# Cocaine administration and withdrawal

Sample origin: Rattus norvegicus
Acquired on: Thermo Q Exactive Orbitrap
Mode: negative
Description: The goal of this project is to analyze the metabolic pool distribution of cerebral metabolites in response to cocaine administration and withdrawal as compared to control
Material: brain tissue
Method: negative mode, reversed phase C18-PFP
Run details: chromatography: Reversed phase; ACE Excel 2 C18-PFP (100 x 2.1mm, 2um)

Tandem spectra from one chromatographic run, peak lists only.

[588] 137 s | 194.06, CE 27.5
mz = 122.91,124.02,134.95,194.09
Relative = 100,6,22,85

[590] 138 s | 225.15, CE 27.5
mz = 80.92,82.95,84.01,125.10,125.97,142.98,181.03,207.15,208.23,209.06
Relative = 15,100,3,2,4,29,10,55,3,2

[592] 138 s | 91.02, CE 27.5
mz = 59.04,70.96,88.97,90.92
Relative = 4,9,4,100

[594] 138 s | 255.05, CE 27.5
mz = 96.92,136.81,161.29,166.03,168.08,182.01,191.90,208.76,210.58,211.22,213.10,224.82,226.31,233.20,237.02,238.17,245.57,255.26
Relative = 100,3,2,2,3,11,3,5,6,6,7,3,3,38,38,5,3,12

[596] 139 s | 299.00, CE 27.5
mz = 161.99,255.15,280.06,281.13
Relative = 100,2,7,6

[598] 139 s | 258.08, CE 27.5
mz = 74.00,120.93,126.05,144.95,169.96,178.00,198.97,212.17,214.18,239.98,241.12
Relative = 8,2,5,3,8,15,100,6,3,31,3

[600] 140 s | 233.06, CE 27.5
mz = 162.01,163.03,174.01,189.90,204.06,216.08,233.09
Relative = 100,10,3,2,3,4,2

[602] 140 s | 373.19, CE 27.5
mz = 121.08,128.01,148.95,205.33,223.01,224.06,245.17,263.07,284.42,285.11,299.07,300.21,310.20,311.23,312.20,328.12,329.25,330.06,354.95,356.05,356.91,364.04
Relative = 3,3,100,2,61,5,6,2,3,29,5,2,3,28,6,6,9,3,53,44,2,8

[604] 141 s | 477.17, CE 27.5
mz = 377.12,378.25
Relative = 100,11

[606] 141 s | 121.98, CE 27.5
mz = 77.11,77.96,121.99
Relative = 1,9,100

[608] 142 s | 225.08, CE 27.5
mz = 80.98,82.92,125.04,126.02,143.06,180.62,207.07,208.11,208.95
Relative = 16,100,9,3,27,3,58,4,4

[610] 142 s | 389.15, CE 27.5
mz = 200.95,215.12,233.11,234.10,245.08,248.10,263.08,264.12,265.24,277.03,278.07,289.14,290.15,307.11,308.20,309.06,310.16,374.06
Relative = 2,3,31,4,6,4,25,3,10,17,2,11,2,90,18,100,17,4

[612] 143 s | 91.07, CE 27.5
mz = 58.98,71.01,88.94,91.07
Relative = 7,8,4,100

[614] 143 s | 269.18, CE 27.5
mz = 96.99,98.99,113.04,131.02,181.11,188.21,194.04,207.24,225.08,226.16,241.14,251.07,252.15
Relative = 4,2,4,46,3,2,9,6,34,4,4,100,8

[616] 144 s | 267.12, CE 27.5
mz = 96.94,187.07,188.19,248.97
Relative = 100,33,2,2

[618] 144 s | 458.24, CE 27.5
mz = 148.09,191.96,194.02,219.05,220.08,238.05,239.15,414.19,440.23,440.97,447.94
Relative = 2,4,19,92,4,100,7,5,3,4,2

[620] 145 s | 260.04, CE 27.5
mz = 84.09,130.98,132.02
Relative = 2,100,3

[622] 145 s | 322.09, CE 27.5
mz = 159.97,161.08,278.16
Relative = 100,9,2

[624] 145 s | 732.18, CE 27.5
mz = 394.45,424.25,500.27,511.17,524.13,581.89,627.85,641.25,665.11,671.25,679.03,679.66,687.02,688.03,689.69,699.87,701.23,709.82,713.06,714.07,715.18,718.90
Relative = 28,27,27,36,29,26,33,100,32,29,29,35,44,39,24,40,32,42,43,83,76,27

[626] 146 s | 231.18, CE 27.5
mz = 73.91,155.90,157.01,187.16,188.12
Relative = 83,100,9,6,9

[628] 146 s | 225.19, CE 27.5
mz = 81.01,82.99,83.92,125.05,125.96,142.98,149.02,181.12,192.12,193.15,197.01,207.11,208.11
Relative = 14,100,6,9,3,26,4,7,68,11,2,54,8

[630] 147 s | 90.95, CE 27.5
mz = 58.96,70.98,88.95,90.88
Relative = 7,7,3,100

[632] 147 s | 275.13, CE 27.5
mz = 108.98,127.00,127.93,147.04,164.23,228.89,230.06,231.17,232.06
Relative = 11,100,6,15,2,8,46,23,4

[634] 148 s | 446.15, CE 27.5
mz = 334.18,364.18,366.09,367.15,402.25
Relative = 7,15,100,19,2

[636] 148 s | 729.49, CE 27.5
mz = 296.93,455.20,463.34,514.37,588.30,618.44,631.64,667.26,668.28,684.11,685.10,686.29,689.36,696.27,697.42,699.54,700.15,710.04,711.04,711.85,712.76,720.29
Relative = 18,15,16,16,29,14,42,20,20,35,48,28,14,23,84,18,18,42,100,32,23,24

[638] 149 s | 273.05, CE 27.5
mz = 229.13
Relative = 100

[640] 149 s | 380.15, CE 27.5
mz = 363.09,364.25
Relative = 100,12

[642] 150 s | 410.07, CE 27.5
mz = 172.95,216.98,218.03,219.01,291.10,351.11,365.13,366.10,368.20,391.23,392.27,400.20
Relative = 3,100,12,6,2,96,4,5,5,7,2,3

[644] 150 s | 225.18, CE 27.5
mz = 80.98,82.93,84.07,124.98,126.10,142.97,180.19,181.15,182.08,207.11,208.15
Relative = 12,100,4,5,2,20,2,4,4,64,6

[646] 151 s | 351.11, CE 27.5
mz = 263.07,289.06,307.05,308.15,333.07,334.11
Relative = 18,13,100,15,14,3

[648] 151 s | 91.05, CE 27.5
mz = 58.87,70.89,89.01,90.94
Relative = 6,8,5,100

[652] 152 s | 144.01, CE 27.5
mz = 99.17,143.96
Relative = 1,100

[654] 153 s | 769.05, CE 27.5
mz = 351.31,412.24,478.54,511.72,656.46,660.33,670.01,688.49,723.46,725.25,726.21,731.80,732.57,737.89,741.07,746.76,747.53,748.19,750.20,751.22,752.22,753.75
Relative = 25,100,10,9,8,12,14,9,27,19,18,8,25,14,10,36,30,13,28,37,16,12

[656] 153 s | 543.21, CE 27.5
mz = 282.18,338.14,339.14,352.03,355.18,356.19,395.94,397.14,398.14,414.09,415.05,484.31,485.22,498.23,499.12,511.70,521.26,524.14,525.13,526.13,527.16,533.28
Relative = 4,38,5,5,35,6,2,33,6,100,16,21,5,2,4,3,2,11,66,32,6,3

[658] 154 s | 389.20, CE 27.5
mz = 165.08,189.99,190.99,195.06,196.10,231.00,233.07,248.05,263.01,263.94,265.14,266.20,277.05,302.25,307.04,308.41,309.07,310.13,344.14,345.14,370.11,371.10
Relative = 7,5,4,100,10,4,21,12,48,8,36,5,8,12,7,8,34,7,8,8,14,4

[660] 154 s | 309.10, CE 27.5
mz = 265.04,266.13
Relative = 100,3

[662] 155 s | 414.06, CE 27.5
mz = 190.10,191.99,275.15,293.02,294.07,311.14,323.17,334.12,338.08,341.05,342.02,352.20,353.10,354.04,355.20,370.28,378.22,379.23,396.30,397.10,397.92
Relative = 17,2,2,3,4,2,2,4,3,48,2,3,25,4,5,3,2,2,29,100,2

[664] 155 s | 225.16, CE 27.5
mz = 81.00,82.92,84.03,125.06,126.05,143.10,179.79,181.24,182.11,207.09,208.17,209.17
Relative = 16,100,4,8,2,24,3,3,4,58,6,2

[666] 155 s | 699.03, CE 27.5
mz = 339.41,364.04,395.13,413.37,415.16,437.13,440.53,507.00,552.87,579.14,604.70,639.07,654.29,655.28,659.29,667.06,675.79,680.09,681.07,682.16,682.91,684.62
Relative = 13,26,13,30,11,26,18,18,21,18,41,13,43,15,20,26,19,32,100,44,12,20

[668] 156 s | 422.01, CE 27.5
mz = 334.14,378.16,405.03
Relative = 7,35,100

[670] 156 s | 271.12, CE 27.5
mz = 112.96,130.94,131.98,169.12,183.02,196.13,197.10,209.16,210.15,225.93,227.10,243.10,244.14,251.85,253.14
Relative = 8,100,4,6,13,38,10,8,2,2,34,9,2,2,7

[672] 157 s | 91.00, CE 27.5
mz = 58.97,70.90,89.01,90.87
Relative = 7,9,4,100

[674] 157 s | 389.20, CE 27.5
mz = 195.05,230.11,231.14,233.15,245.12,248.13,263.06,264.13,289.11,290.17,292.06,307.04,308.13,309.26,374.08
Relative = 3,3,3,4,7,7,35,6,15,3,3,100,18,6,2

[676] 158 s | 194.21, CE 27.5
mz = 79.78,149.95,151.89,153.97,186.48
Relative = 100,2,2,2,7

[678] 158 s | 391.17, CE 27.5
mz = 195.13,231.12,232.08,233.09,234.20,245.07,246.12,248.12,249.08,263.08,264.04,265.22,271.14,289.08,290.11,291.15,293.13,307.25,308.11,309.13,310.10,374.99
Relative = 3,3,3,2,3,4,7,4,8,15,34,5,2,7,17,2,4,41,100,17,4,3

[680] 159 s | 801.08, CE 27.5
mz = 307.18,389.07,390.19,411.09,721.15,722.23,782.41
Relative = 3,100,2,11,51,5,3

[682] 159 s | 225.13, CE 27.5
mz = 81.00,82.98,84.07,125.06,143.06,207.01,208.07
Relative = 17,100,3,8,21,61,5

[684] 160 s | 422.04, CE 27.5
mz = 334.13,378.03,405.03
Relative = 6,32,100

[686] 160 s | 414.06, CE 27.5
mz = 189.97,282.17,338.06,341.13,353.18,355.08,396.18,397.03
Relative = 2,4,36,6,4,100,13,16

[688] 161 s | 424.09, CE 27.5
mz = 379.02,380.07,405.37,405.99,407.05
Relative = 18,3,3,43,100

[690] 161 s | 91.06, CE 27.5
mz = 58.98,70.93,89.00,90.91
Relative = 3,7,4,100

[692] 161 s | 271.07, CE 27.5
mz = 113.01,130.96,131.91,139.05,175.98,181.10,182.13,191.95,196.14,197.14,207.22,209.11,227.10,228.07,239.02,243.13,252.06,253.12,257.08
Relative = 8,100,3,2,2,3,4,2,45,17,4,14,35,3,3,5,3,10,3

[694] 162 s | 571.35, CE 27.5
mz = 409.20,410.24,451.23,452.29,481.26,482.32,492.24,493.20,511.21,512.22,535.25,552.13,553.19,554.14
Relative = 46,8,98,22,100,24,2,4,23,3,5,3,23,6

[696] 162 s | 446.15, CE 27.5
mz = 334.17,364.21,366.13,367.19
Relative = 7,15,100,17

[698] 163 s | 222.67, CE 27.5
mz = 74.03,79.84,80.87,82.11,151.39,152.20,159.94,178.02,178.85,182.85,192.11,195.12,204.15,205.11,206.10,206.77,207.56,214.93,222.99
Relative = 100,93,4,8,4,3,8,6,6,8,8,7,5,14,9,6,6,6,8

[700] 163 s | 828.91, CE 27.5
mz = 294.13,338.06,355.14,414.06
Relative = 4,34,13,100

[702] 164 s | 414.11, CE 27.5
mz = 282.16,338.05,355.09,396.17,397.06
Relative = 3,35,100,5,3

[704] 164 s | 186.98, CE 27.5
mz = 79.87,81.00,107.04,107.91,124.96,143.07,168.94,186.93
Relative = 27,23,46,2,1,1,2,100

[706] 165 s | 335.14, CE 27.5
mz = 96.83,149.07,150.02,159.98,167.15,172.96,174.98,211.06,255.03,256.11,263.06,272.91,290.07,291.09,292.15,306.98,308.17,317.04,318.10
Relative = 48,18,3,3,4,2,3,9,78,8,6,8,3,27,2,51,12,100,19

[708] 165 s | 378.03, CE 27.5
mz = 287.26,334.05,335.18,360.99,362.10
Relative = 2,100,4,74,3
